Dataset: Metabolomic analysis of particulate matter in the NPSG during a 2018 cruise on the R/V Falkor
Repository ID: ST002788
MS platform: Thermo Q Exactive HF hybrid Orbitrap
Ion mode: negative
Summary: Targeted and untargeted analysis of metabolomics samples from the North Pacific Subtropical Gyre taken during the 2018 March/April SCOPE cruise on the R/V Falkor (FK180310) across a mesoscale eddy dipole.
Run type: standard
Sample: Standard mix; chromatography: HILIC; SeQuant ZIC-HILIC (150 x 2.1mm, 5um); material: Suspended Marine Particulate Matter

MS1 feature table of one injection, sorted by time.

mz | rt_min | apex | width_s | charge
133.059 | 15.55 | 1.3e5 | 13 | -
61.004 | 15.56 | 1.7e5 | 20 | -
186.078 | 15.58 | 3.1e5 | 18 | -
202.073 | 15.58 | 2.3e5 | 25 | -
111.019 | 15.58 | 1.7e5 | 26 | -
176.046 | 15.58 | 1.1e5 | 15 | -
61.115 | 15.59 | 6.4e5 | 27 | -
99.044 | 15.59 | 1.1e5 | 15 | -
146.024 | 15.59 | 9.3e4 | 12 | -
122.035 | 15.61 | 7.2e5 | 17 | -
134.035 | 15.61 | 6.8e5 | 21 | -
136.051 | 15.61 | 6.5e5 | 27 | -
121.051 | 15.61 | 6.3e5 | 25 | -
163.062 | 15.61 | 6.1e5 | 26 | -
175.062 | 15.61 | 4.1e5 | 21 | -
107.024 | 15.61 | 3.9e5 | 16 | -
90.009 | 15.61 | 3.6e5 | 10 | -
172.062 | 15.61 | 3.6e5 | 6 | -
162.067 | 15.61 | 3.2e5 | 13 | -
149.046 | 15.61 | 2.8e5 | 19 | -
173.046 | 15.61 | 2.7e5 | 23 | -
119.024 | 15.61 | 2.4e5 | 7 | -
133.040 | 15.61 | 2.4e5 | 6 | -
146.035 | 15.61 | 2.3e5 | 18 | -
216.089 | 15.61 | 2.2e5 | 15 | -
152.046 | 15.61 | 2.1e5 | 23 | -
210.078 | 15.61 | 2.0e5 | 13 | -
134.071 | 15.61 | 1.9e5 | 13 | -
184.062 | 15.61 | 1.7e5 | 14 | -
225.089 | 15.61 | 1.7e5 | 11 | -
119.060 | 15.61 | 1.6e5 | 16 | -
159.030 | 15.61 | 1.4e5 | 17 | -
183.067 | 15.61 | 1.3e5 | 18 | -
191.057 | 15.61 | 1.3e5 | 15 | -
138.030 | 15.61 | 1.1e5 | 19 | -
118.040 | 15.62 | 7.1e5 | 12 | -
130.040 | 15.62 | 5.6e5 | 11 | -
171.067 | 15.62 | 5.6e5 | 18 | -
157.051 | 15.62 | 5.2e5 | 16 | -
147.067 | 15.62 | 3.7e5 | 24 | -
198.078 | 15.62 | 2.5e5 | 23 | -
160.051 | 15.62 | 2.1e5 | 23 | -
60.974 | 15.62 | 1.6e5 | 10 | -
249.971 | 15.62 | 1.1e5 | 8 | -
123.019 | 15.64 | 1.5e5 | 14 | -
203.093 | 15.64 | 1.3e5 | 36 | -
226.054 | 15.64 | 1.2e5 | 8 | -
196.063 | 15.64 | 1.2e5 | 5 | -
60.869 | 15.65 | 6.3e5 | 12 | -
139.050 | 15.65 | 1.4e5 | 21 | -
178.062 | 15.65 | 1.4e5 | 13 | -
105.935 | 15.65 | 1.1e5 | 51 | -
96.008 | 15.65 | 1.1e5 | 15 | -
127.050 | 15.65 | 1.0e5 | 14 | -
82.029 | 15.67 | 4.7e5 | 18 | -
191.093 | 15.67 | 9.4e4 | 12 | -
81.045 | 15.68 | 3.8e5 | 28 | -
65.997 | 15.68 | 3.1e5 | 10 | -
95.024 | 15.68 | 3.1e5 | 27 | -
60.974 | 15.68 | 1.6e5 | 10 | -
99.019 | 15.68 | 1.6e5 | 25 | -
227.275 | 15.70 | 2.0e5 | 16 | -
84.008 | 15.70 | 1.0e5 | 9 | -
65.013 | 15.73 | 6.8e5 | 7 | -
92.024 | 15.73 | 5.8e5 | 25 | -
66.009 | 15.73 | 3.9e5 | 10 | -
113.035 | 15.73 | 1.3e5 | 6 | -
259.119 | 15.74 | 1.1e5 | 25 | -
133.051 | 15.76 | 4.6e5 | 23 | -
116.024 | 15.76 | 1.9e5 | 25 | -
186.933 | 15.76 | 9.6e4 | 13 | -
150.959 | 15.82 | 9.9e4 | 6 | -
227.272 | 15.83 | 1.9e5 | 60 | -
60.979 | 15.83 | 1.6e5 | 44 | -
157.015 | 15.83 | 1.3e5 | 67 | -
60.869 | 15.85 | 5.0e5 | 9 | -
116.927 | 15.85 | 3.9e5 | 90 | -
61.998 | 15.85 | 1.8e5 | 5 | -
311.398 | 15.85 | 1.0e5 | 8 | -
61.009 | 15.87 | 1.2e5 | 9 | -
85.028 | 15.88 | 1.4e5 | 18 | -
146.024 | 15.88 | 1.1e5 | 12 | -
219.087 | 15.88 | 8.5e4 | 9 | -
141.001 | 15.88 | 8.2e4 | 7 | -
61.009 | 15.90 | 1.7e5 | 36 | -
135.982 | 15.90 | 1.2e5 | 27 | -
135.970 | 15.90 | 1.0e5 | 13 | -
111.936 | 15.90 | 8.7e4 | 15 | -
149.962 | 15.90 | 8.7e4 | 8 | -
61.027 | 15.91 | 2.9e5 | 39 | -
210.059 | 15.93 | 1.6e5 | 26 | -
114.019 | 15.94 | 1.9e5 | 19 | -
277.130 | 15.94 | 1.6e5 | 57 | -
99.044 | 15.94 | 1.2e5 | 22 | -
233.191 | 15.96 | 1.2e5 | 10 | -
272.924 | 15.96 | 9.4e4 | 9 | -
114.935 | 15.97 | 2.9e5 | 58 | -
131.035 | 15.99 | 6.2e5 | 5 | -
61.002 | 15.99 | 3.4e5 | 6 | -
116.933 | 15.99 | 1.5e5 | 58 | -
